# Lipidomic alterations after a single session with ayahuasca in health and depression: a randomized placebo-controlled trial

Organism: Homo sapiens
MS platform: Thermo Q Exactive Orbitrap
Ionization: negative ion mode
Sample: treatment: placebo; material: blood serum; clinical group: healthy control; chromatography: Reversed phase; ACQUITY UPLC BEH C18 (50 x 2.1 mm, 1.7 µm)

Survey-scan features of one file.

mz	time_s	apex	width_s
364.928	233	1.3e5	15
290.906	233	1.1e5	111
116.929	233	7.4e4	34
216.989	234	1.4e5	13
337.236	234	1.4e5	9
406.936	234	1.0e5	62
293.945	234	9.5e4	32
127.076	234	8.0e4	26
367.886	234	7.4e4	24
410.162	234	7.1e4	4
145.087	234	6.8e4	20
149.061	234	6.8e4	8
282.252	234	6.2e4	26
257.103	234	6.1e4	14
387.202	235	7.5e4	28
235.921	235	7.0e4	26
225.149	235	6.9e4	13
118.918	235	6.7e4	30
294.942	235	6.6e4	20
444.263	235	6.4e4	6
169.050	235	6.1e4	5
415.886	235	6.0e4	8
217.089	236	1.3e5	20
494.828	236	8.8e4	15
413.221	236	8.5e4	6
471.883	236	6.2e4	32
141.012	236	2.4e5	14
141.062	236	1.2e5	10
194.940	236	8.2e4	71
157.994	236	7.9e4	37
225.113	236	6.8e4	37
341.196	236	6.3e4	9
318.037	237	1.0e5	22
442.866	238	1.8e5	91
216.919	238	1.3e5	24
183.005	238	6.7e4	12
261.134	238	6.6e4	9
258.916	238	6.6e4	21
376.944	239	7.5e4	17
521.237	239	6.1e4	16
468.837	240	6.1e4	13
512.838	241	1.0e5	59
227.129	241	8.0e4	12
299.150	241	7.9e4	26
353.929	241	7.5e4	12
271.119	241	7.0e4	21
548.258	241	6.4e4	21
472.917	241	6.1e4	20
401.218	241	6.3e4	4
254.907	242	1.1e5	35
435.861	242	8.7e4	58
300.912	242	7.4e4	26
256.958	242	6.6e4	37
319.034	242	6.3e4	24
114.936	242	6.3e4	27
145.087	243	7.3e4	29
211.098	243	7.0e4	7
381.337	243	6.3e4	9
209.934	244	2.2e5	174
396.876	244	7.1e4	26
283.155	244	6.7e4	7
301.077	244	6.2e4	29
127.897	244	6.0e4	21
141.011	244	2.7e5	17
357.192	245	1.0e5	21
139.023	245	7.2e4	12
230.028	245	6.6e4	25
123.056	245	6.5e4	7
141.062	246	1.2e5	15
444.864	246	7.9e4	37
225.113	246	6.0e4	7
332.884	247	1.1e5	54
217.021	247	7.6e4	18
146.972	248	1.5e5	49
298.247	248	7.0e4	8
229.108	248	6.0e4	4
327.254	249	7.2e4	27
415.234	249	6.8e4	17
167.071	249	6.3e4	4
290.169	249	6.2e4	12
130.992	250	1.8e5	106
431.835	250	6.3e4	25
140.972	250	1.3e5	7
146.918	250	7.6e4	60
470.284	251	1.4e5	6
149.061	251	7.4e4	12
257.103	251	7.4e4	9
255.124	251	6.1e4	4
275.971	252	7.4e4	9
285.208	252	7.0e4	6
213.113	252	6.1e4	10
248.080	252	1.3e5	4
418.913	252	8.8e4	66
209.004	252	8.5e4	46
314.873	252	8.1e4	61
274.879	252	7.4e4	17
415.887	252	7.3e4	7
256.958	252	6.6e4	48
229.045	252	6.3e4	7
214.189	252	6.2e4	13
141.011	253	2.5e5	13
270.252	253	6.8e4	26
283.191	253	6.5e4	21
301.129	253	6.1e4	10
142.012	254	7.9e4	126
251.148	254	7.8e4	32
217.090	255	1.2e5	10
125.900	255	1.2e5	17
231.087	255	6.9e4	5
376.891	255	6.8e4	16
301.166	255	6.7e4	24
452.873	255	6.4e4	13
214.833	255	6.2e4	10
167.935	255	6.0e4	28
291.007	255	6.2e4	7
286.951	256	8.5e4	105
259.119	256	6.7e4	38
141.026	257	7.5e4	40
127.076	257	6.8e4	8
334.993	257	6.7e4	4
155.108	258	1.0e5	28
140.972	258	1.2e5	21
448.846	258	8.0e4	36
259.155	258	6.2e4	18
167.071	258	6.0e4	4
249.149	259	7.5e4	76
216.916	260	1.0e5	10
140.986	260	8.6e4	93
221.182	260	6.9e4	9
212.928	260	6.4e4	26
139.023	260	6.1e4	15
396.983	261	1.1e5	10
197.020	261	7.9e4	11
257.139	261	7.9e4	51
534.820	261	7.8e4	21
161.045	261	7.2e4	27
371.170	261	6.3e4	18
141.012	261	2.3e5	13
538.349	261	8.1e4	19
116.929	262	9.4e4	51
213.113	262	6.7e4	7
376.944	262	6.1e4	13
246.994	263	8.8e4	93
149.061	263	8.0e4	10
452.072	263	6.5e4	32
550.840	263	6.3e4	10
333.155	264	6.8e4	13
381.032	265	7.7e4	22
129.019	266	8.8e4	96
319.034	266	8.2e4	18
367.885	266	6.8e4	10
291.008	267	6.8e4	15
471.282	267	6.4e4	8
401.218	267	1.0e5	25
343.176	267	7.6e4	5
131.061	267	6.9e4	8
117.056	267	6.5e4	12
217.108	269	7.3e4	52
428.915	270	7.9e4	23
329.160	270	7.2e4	60
410.162	271	8.8e4	40
165.041	271	7.5e4	72
229.045	271	7.2e4	18
127.076	271	6.2e4	19
123.056	272	7.9e4	29
231.943	272	7.6e4	44
547.862	272	7.1e4	10
550.840	272	6.6e4	10
111.020	272	6.3e4	11
172.106	272	6.2e4	9
216.985	272	6.1e4	5
396.146	272	7.9e4	39
140.973	273	1.2e5	7
257.139	273	1.0e5	16
227.129	273	9.3e4	61
290.169	273	7.0e4	23
114.936	273	6.5e4	10
125.900	274	1.1e5	15
213.113	274	8.4e4	26
169.017	274	7.5e4	70
361.187	274	6.0e4	7
141.011	275	2.6e5	28
376.891	275	7.5e4	19
415.233	275	6.8e4	13
358.951	275	7.5e4	18
118.041	275	7.3e4	25
597.217	275	6.2e4	8
223.028	275	6.2e4	4
334.993	276	7.5e4	19
230.934	276	7.2e4	7
483.263	276	6.1e4	10
146.920	277	6.4e4	7
141.061	278	1.4e5	45
140.913	278	1.1e5	72
301.129	278	8.3e4	10
389.076	278	7.6e4	66
341.196	278	6.1e4	3
163.040	278	8.6e4	156
369.301	279	7.7e4	31
283.192	279	7.7e4	25
219.999	279	7.5e4	18
140.972	280	1.3e5	26
271.119	280	1.1e5	105
116.080	280	6.2e4	11
367.885	280	6.9e4	7
146.960	281	1.4e5	25
375.275	281	8.8e4	7
189.007	281	7.6e4	23
229.144	282	8.1e4	55
163.076	282	6.5e4	12
240.945	282	6.2e4	7
301.165	283	6.6e4	22
457.998	283	6.5e4	25
141.063	283	1.2e5	7
213.016	283	7.1e4	7
332.884	283	6.6e4	17
323.220	284	7.6e4	8
314.873	284	7.2e4	15
111.020	284	7.0e4	15
285.207	284	6.8e4	27
253.144	284	6.7e4	21
230.934	284	6.5e4	11
259.155	284	6.4e4	10
313.238	284	6.2e4	11
147.963	285	1.8e5	54
300.263	285	9.6e4	74
219.999	285	7.5e4	10
161.045	285	7.4e4	16
147.013	285	7.1e4	13
117.056	285	7.0e4	5
221.066	285	6.5e4	7
142.012	285	6.4e4	10
406.936	286	7.7e4	24
512.838	286	7.0e4	16
216.985	286	6.0e4	13
255.124	286	8.9e4	12
471.282	286	7.7e4	15
146.918	286	7.5e4	60
376.943	286	6.0e4	9
146.972	287	1.4e5	14
216.916	287	1.1e5	24
300.912	287	6.8e4	11
298.156	287	6.6e4	10
156.951	287	6.4e4	6
358.946	287	6.2e4	4
301.077	289	7.2e4	22
251.148	289	7.0e4	7
341.196	289	6.0e4	30
353.928	289	6.8e4	12
221.182	289	6.2e4	5
172.106	290	6.7e4	16
257.176	290	6.3e4	10
216.989	291	1.3e5	68
118.918	291	8.1e4	49
375.202	291	6.9e4	4
141.011	291	2.8e5	19
125.043	291	9.5e4	67
396.146	291	8.8e4	16
301.129	291	6.7e4	14
298.247	291	6.2e4	11
270.252	292	1.3e5	9
331.176	292	6.3e4	8
403.234	292	6.3e4	7
408.870	293	1.0e5	31
818.584	293	6.3e4	23
157.994	293	6.3e4	12
141.026	293	6.2e4	30
140.973	294	1.4e5	16
123.056	294	8.1e4	6
259.119	294	6.6e4	24
287.044	294	6.6e4	7
435.861	294	6.4e4	9
153.092	294	6.2e4	11
285.207	294	7.6e4	14
255.124	294	6.9e4	10
327.254	295	6.7e4	27
391.305	295	6.7e4	8
140.973	296	1.1e5	9
131.061	296	8.3e4	37
453.289	296	7.8e4	34
254.907	296	7.6e4	4
371.170	296	7.5e4	11
217.087	297	1.4e5	12
241.181	297	1.0e5	118
224.023	297	9.9e4	90
389.182	297	7.5e4	18
169.017	297	6.0e4	4
817.579	298	1.7e5	71
141.024	298	1.2e5	285
413.220	298	7.3e4	12
534.821	298	6.5e4	5
218.963	299	6.1e4	9
624.236	300	1.0e5	43
187.134	300	8.9e4	126
407.265	300	8.1e4	34
597.217	300	6.5e4	19
146.960	301	1.4e5	18
227.092	301	7.6e4	5
217.108	301	7.5e4	9
136.017	301	6.9e4	21
141.012	302	2.7e5	13
216.915	302	9.4e4	9
229.108	302	6.6e4	77
216.986	302	6.6e4	7
431.228	303	9.1e4	44
206.980	303	6.5e4	16
139.007	303	6.3e4	6
217.090	303	1.1e5	7
169.017	303	6.3e4	14
183.033	303	6.3e4	7
375.166	304	7.8e4	29
136.863	304	6.6e4	10
111.020	304	6.2e4	10
202.029	305	2.3e5	7
243.160	305	9.4e4	11
327.254	305	7.9e4	5
253.144	305	7.5e4	13
547.311	305	7.5e4	27
116.080	305	7.2e4	19
217.021	305	7.0e4	29
213.015	305	6.5e4	12
423.384	306	6.4e4	7
483.263	306	9.5e4	62
230.028	306	8.0e4	47
415.233	306	7.8e4	47
188.972	306	7.0e4	35
249.150	306	6.9e4	35
465.342	307	1.2e5	18
433.207	307	7.8e4	7
146.919	307	7.4e4	28
163.076	307	6.2e4	7
372.865	308	8.4e4	15
141.011	309	2.8e5	13
457.998	309	9.5e4	7
142.910	309	8.9e4	106
117.056	309	8.8e4	16
118.041	309	8.3e4	35
145.087	309	8.2e4	67
141.007	309	7.8e4	10
541.323	309	9.1e4	16
147.013	309	8.0e4	32
156.951	309	6.6e4	13
182.989	309	6.6e4	27
352.949	309	6.3e4	7
355.010	310	9.9e4	23
255.124	310	8.1e4	9
301.129	310	7.5e4	6
418.913	310	6.7e4	18
167.935	311	6.1e4	4
146.972	311	1.4e5	33
183.005	311	9.0e4	108
331.176	311	6.6e4	11
294.179	311	6.5e4	18
365.246	314	2.4e5	5
367.244	314	8.8e4	4
375.275	314	8.1e4	5
189.979	314	8.0e4	9
490.873	314	6.5e4	4
165.041	315	8.9e4	91
298.247	315	7.2e4	5
274.962	316	8.3e4	17
371.171	316	7.1e4	29
122.025	316	6.6e4	7
197.963	317	2.0e5	60
413.220	317	9.0e4	34
116.080	317	8.4e4	62
195.086	317	6.6e4	8
141.063	317	1.1e5	6
259.155	317	7.6e4	10
213.113	317	7.5e4	17
285.207	317	7.4e4	9
217.108	317	7.4e4	13
465.273	318	1.3e5	12
257.239	318	1.1e5	15
157.035	318	8.8e4	9
410.162	318	7.9e4	7
217.085	318	7.1e4	6
245.103	318	6.6e4	16
221.066	318	6.5e4	10
217.020	319	8.2e4	5
141.027	319	6.8e4	19
279.039	319	6.6e4	7
352.948	319	6.1e4	6
136.863	320	8.1e4	34
237.950	320	7.2e4	7
172.106	320	6.8e4	8
616.326	320	8.0e4	9
129.019	320	7.6e4	20
146.960	321	1.3e5	7
391.316	321	9.6e4	91
216.984	321	8.6e4	6
539.344	321	6.7e4	6
201.077	322	1.1e5	9
407.265	323	8.0e4	4
241.181	323	7.2e4	5
356.977	323	7.0e4	10
140.973	324	1.1e5	10
343.037	324	6.6e4	16
127.997	325	8.9e4	82
251.148	325	8.2e4	39
